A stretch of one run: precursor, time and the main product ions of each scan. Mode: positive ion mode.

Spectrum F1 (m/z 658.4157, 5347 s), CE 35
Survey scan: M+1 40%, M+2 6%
Strong [above 10% of base peak]: 517.5182, 605.2817, 622.9402, 639.5137, 640.6308. Weak [below 10%]: 356.2702, 373.2423, 377.3312, 401.4365, 408.4543, 440.6633, 461.3484, 471.4296, 518.7106, 530.5781, 557.3960, 560.2995, 562.4092, 571.9766, 599.5662, 600.4773, 612.1165, 612.9678, 614.4952, 615.2194, 621.9395, 641.3925, 648.9029.

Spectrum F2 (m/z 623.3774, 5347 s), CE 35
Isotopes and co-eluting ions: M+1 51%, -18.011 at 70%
Strong [above 10% of base peak]: 227.1986, 323.1432, 371.2324, 392.9335, 451.2209, 465.3093, 479.4994, 531.4579, 562.4933, 563.3656, 569.5819, 587.5779, 604.5573, 605.4772. Weak [below 10%]: 309.2719, 325.2280, 373.2301, 377.3292, 385.2145, 453.2952, 475.0095, 481.2366, 493.4664, 534.3242, 545.3846, 565.6188, 574.2925, 591.6308.

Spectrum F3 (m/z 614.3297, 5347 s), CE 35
Strong [above 10% of base peak]: 293.1531, 331.1701, 339.3204, 367.4503, 447.1298, 477.0770, 486.4478, 491.7212, 497.5563, 501.4205, 509.5540, 516.1832, 523.4432, 535.1042, 539.5212, 547.2674, 555.3837, 557.6155, 567.4786, 569.2427, 569.8798, 577.5641, 578.5200, 583.9099, 595.4513, 596.4350, 597.4440, 605.0276.

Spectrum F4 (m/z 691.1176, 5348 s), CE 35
Strong [above 10% of base peak]: 441.3316, 491.3820, 672.5069, 673.5790. Weak [below 10%]: 270.2530, 349.3791, 368.7673, 387.3041, 405.2884, 423.2972, 457.8654, 474.0121, 497.2850, 511.5569, 529.5378, 530.4453, 532.7693, 549.5739, 575.3203, 602.2438, 630.5311, 644.3458, 659.5283.

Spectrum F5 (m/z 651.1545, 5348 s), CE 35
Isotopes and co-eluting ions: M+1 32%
Strong [above 10% of base peak]: 271.0790, 519.1063. Weak [below 10%]: 313.1425, 433.1824, 475.2165, 565.1214, 632.5878, 633.6226.

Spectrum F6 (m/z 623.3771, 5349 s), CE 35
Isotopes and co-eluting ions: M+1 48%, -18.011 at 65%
Strong [above 10% of base peak]: 307.3687, 309.0673, 563.2755, 579.3674, 604.5811, 605.4600. Weak [below 10%]: 289.2050, 316.9239, 353.2883, 357.3100, 361.2762, 373.3529, 381.3313, 395.6687, 423.2992, 479.3100, 493.4012, 535.6451, 537.3273, 548.6766, 562.3901, 565.4852, 567.4407, 569.6583, 587.3721, 591.4577, 593.1407, 594.3771.

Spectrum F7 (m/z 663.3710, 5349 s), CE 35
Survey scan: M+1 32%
Strong [above 10% of base peak]: 413.2902, 491.3645, 551.3476, 607.4438. Weak [below 10%]: 501.5110, 617.3995, 644.7215, 645.5582.

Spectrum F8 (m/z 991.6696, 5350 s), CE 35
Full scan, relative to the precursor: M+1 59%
Strong [above 10% of base peak]: 478.4149, 479.5389, 496.3962, 497.3877, 498.5410. Weak [below 10%]: 480.5308, 510.3321, 511.5983, 599.4055, 600.4133, 933.6782, 974.6194, 975.3907.

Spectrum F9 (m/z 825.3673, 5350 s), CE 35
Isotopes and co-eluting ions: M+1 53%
Strong [above 10% of base peak]: 271.1025, 512.5330, 675.3760, 693.3399. Weak [below 10%]: 283.0577, 313.3027, 513.6165, 754.2764, 761.3725, 789.6467, 793.5696, 806.5598, 807.2692.

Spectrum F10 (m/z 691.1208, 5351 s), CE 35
Strong [above 10% of base peak]: 441.2123, 491.3045, 672.4716, 673.4489. Weak [below 10%]: 270.2218, 271.1330, 387.4129, 423.1108, 461.4207, 492.1378, 527.5436, 529.5174, 540.2959, 545.3109, 563.4601, 627.5348, 631.3277, 644.3857, 655.4106, 658.4260.

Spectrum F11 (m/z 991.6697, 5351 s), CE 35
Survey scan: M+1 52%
Strong [above 10% of base peak]: 478.3992, 479.4333, 496.4311, 497.4276, 498.4163, 600.4360. Weak [below 10%]: 510.3791, 511.5457, 599.3112.

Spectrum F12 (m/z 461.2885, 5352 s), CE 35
Strong [above 10% of base peak]: 147.0857, 173.1118, 243.1843, 261.1148, 269.1844, 279.2219, 297.1142, 369.3308, 415.3143, 443.3984. Weak [below 10%]: 165.0556, 171.0468, 192.9183, 197.0323, 209.0175, 229.1924, 233.2150, 309.2747, 351.2340, 373.4479, 380.3031, 387.4662, 389.1590, 405.4438, 407.2527, 417.3755, 431.2448, 452.8082.

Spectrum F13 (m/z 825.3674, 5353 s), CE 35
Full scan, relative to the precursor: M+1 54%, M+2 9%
Strong [above 10% of base peak]: 271.0468, 512.4819, 693.3027. Weak [below 10%]: 313.2179, 369.4176, 513.5906, 675.3271, 789.0411, 806.5524, 807.4409.

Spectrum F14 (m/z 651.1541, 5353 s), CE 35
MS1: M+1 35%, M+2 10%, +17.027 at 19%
Strong [above 10% of base peak]: 271.0418, 519.2449. Weak [below 10%]: 403.3039, 433.0834, 475.2175, 501.0635, 565.0128, 632.4565, 633.4220.

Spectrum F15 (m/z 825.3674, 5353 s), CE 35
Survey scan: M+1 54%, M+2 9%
Strong [above 10% of base peak]: 271.0440, 272.1265, 693.2905, 694.4210. Weak [below 10%]: 313.1314, 379.2159, 512.5100, 513.5382, 675.2708, 676.5027, 807.5992.

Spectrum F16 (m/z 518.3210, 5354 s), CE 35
Strong [above 10% of base peak]: 459.3400. Weak [below 10%]: 407.2897, 499.6610, 500.4242.

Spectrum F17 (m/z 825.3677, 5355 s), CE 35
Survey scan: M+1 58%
Strong [above 10% of base peak]: 271.0616, 272.0633, 693.2890, 694.4239. Weak [below 10%]: 513.4375, 675.3625, 676.3813, 807.3003.

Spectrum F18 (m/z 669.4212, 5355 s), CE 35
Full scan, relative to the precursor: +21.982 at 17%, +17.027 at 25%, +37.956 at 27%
Strong [above 10% of base peak]: 320.3308, 331.2221, 375.3953, 416.3441, 419.3786, 435.4925, 463.6702, 499.4003, 504.5189, 530.8125, 542.1957, 553.4462, 557.6024, 559.5401, 566.4947, 585.3179, 591.9608, 597.5267, 598.6351, 601.2857, 610.3885, 611.0665, 635.9456, 636.5598, 638.6090, 651.6823, 652.5239, 653.3859.

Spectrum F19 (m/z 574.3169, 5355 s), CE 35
Strong [above 10% of base peak]: 262.1292, 556.3824. Weak [below 10%]: 182.0793, 185.0310, 244.0327, 313.3691, 389.3105, 555.1646, 557.2648.

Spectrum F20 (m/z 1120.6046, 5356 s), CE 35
Strong [above 10% of base peak]: 538.1317, 565.2332, 567.4562, 585.4736, 690.4406, 790.9390, 835.4736, 868.7482, 898.8900, 911.9814, 929.5781, 990.2035, 1011.6234, 1029.7383, 1035.1241, 1041.4808, 1065.4624, 1074.7261, 1084.9620, 1085.9514, 1101.9551. Weak [below 10%]: 524.1930, 877.9563, 1102.8649.

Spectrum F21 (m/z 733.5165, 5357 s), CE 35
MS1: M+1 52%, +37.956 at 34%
Strong [above 10% of base peak]: 351.1585, 353.3920, 455.2393, 513.5610, 525.3947, 575.4352, 599.5241, 633.6653, 641.7969, 677.6139, 697.4750, 715.5068, 724.2198. Weak [below 10%]: 204.1113, 221.1734, 267.1606, 273.1458, 287.1416, 325.2148, 354.7857, 369.3560, 383.3256, 387.2955, 467.4306, 559.8913, 614.2316, 689.3990, 714.4232.

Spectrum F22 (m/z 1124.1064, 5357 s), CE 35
Strong [above 10% of base peak]: 440.2496, 499.9724, 725.1266, 727.9332, 732.0500, 747.4558, 751.4949, 763.8036, 843.5721, 848.4958, 870.9335, 890.7598, 941.0586, 957.3049, 991.4628, 992.4407, 993.7264, 1010.8000, 1020.4081, 1069.7727, 1077.4712, 1080.9852, 1087.7401, 1105.3943, 1106.1260.

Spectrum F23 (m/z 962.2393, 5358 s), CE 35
Strong [above 10% of base peak]: 343.1973, 496.3822, 526.4659, 568.7903, 616.9593, 648.1866, 661.0873, 681.6653, 695.7474, 704.5313, 708.9016, 709.8018, 729.2375, 742.6934, 769.5001, 775.6478, 790.4185, 800.4544, 817.3857, 831.6566, 859.4244, 862.7719, 886.1124, 893.7667, 898.6288, 905.7750, 943.7767, 944.7673.

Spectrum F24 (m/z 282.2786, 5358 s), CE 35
Strong [above 10% of base peak]: 247.2350, 265.2543. Weak [below 10%]: 95.0370, 97.0094, 109.0807, 111.0923, 121.0367, 123.1303, 124.9892, 127.9781, 137.1086, 139.1251, 142.1387, 149.1289, 151.0954, 156.1531, 163.1826, 165.1166, 167.1703, 170.0021, 177.2173, 181.1082, 191.1821, 195.2183, 198.2329, 212.1834, 226.1900, 267.0711.

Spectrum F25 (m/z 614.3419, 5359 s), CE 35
Strong [above 10% of base peak]: 369.3867, 407.3680, 446.0305, 539.4112, 542.9151, 553.3735, 577.7518, 595.5052, 596.4810, 597.3336. Weak [below 10%]: 253.0728, 287.2786, 307.2615, 352.3755, 357.1478, 403.2112, 431.3589, 441.5397, 442.3596, 449.3090, 453.2784, 458.1950, 509.4633, 521.4009, 557.5784, 560.5268, 571.4815, 590.5422.

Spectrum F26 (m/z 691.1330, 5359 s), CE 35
Strong [above 10% of base peak]: 441.3105, 491.3965, 672.4850. Weak [below 10%]: 337.0269, 405.3166, 429.4969, 494.1426, 507.3514, 529.4773, 533.5742, 540.4498, 549.1263, 558.4332, 562.2131, 586.5265, 589.4182, 616.1808, 631.4590, 632.4549, 633.4409, 637.3881, 654.6031, 655.4243, 673.3776, 674.0388.

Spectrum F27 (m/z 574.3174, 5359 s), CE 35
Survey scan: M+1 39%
Strong [above 10% of base peak]: 262.0865, 555.4128, 556.3810. Weak [below 10%]: 182.0754, 184.9987, 202.9959, 244.1214, 313.3276, 427.3459, 478.3979, 557.1854.

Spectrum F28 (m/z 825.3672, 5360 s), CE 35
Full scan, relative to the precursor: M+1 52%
Strong [above 10% of base peak]: 271.0858, 272.1170, 693.3052, 694.3173, 695.4362. Weak [below 10%]: 273.0914, 313.1602, 338.1696, 404.0458, 702.0984, 741.6829, 808.5355, 809.6270.

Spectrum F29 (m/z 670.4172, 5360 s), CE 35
Strong [above 10% of base peak]: 303.2012, 308.2157, 319.1393, 331.3028, 346.3235, 347.3994, 389.3699, 419.3356, 422.3232, 434.2961, 463.2616, 512.1059, 532.6253, 534.0725, 553.3954, 557.3879, 562.6229, 578.5113, 586.6309, 594.4495, 600.4874, 612.2215, 621.3250, 624.1104, 633.1834, 635.4371, 651.5208, 652.6907.

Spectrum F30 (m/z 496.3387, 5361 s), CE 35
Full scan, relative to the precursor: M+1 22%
Strong [above 10% of base peak]: 184.0184, 478.4579, 479.4203. Weak [below 10%]: 185.0675.

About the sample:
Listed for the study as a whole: Petroselinum crispum, blank sample
Acquired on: LTQ-FT (Thermo Fisher Scientific)
Run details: cultivar: Paramount; tissue: shoot; organism: Petroselinum crispum
Project: LC-MS analysis of parsley
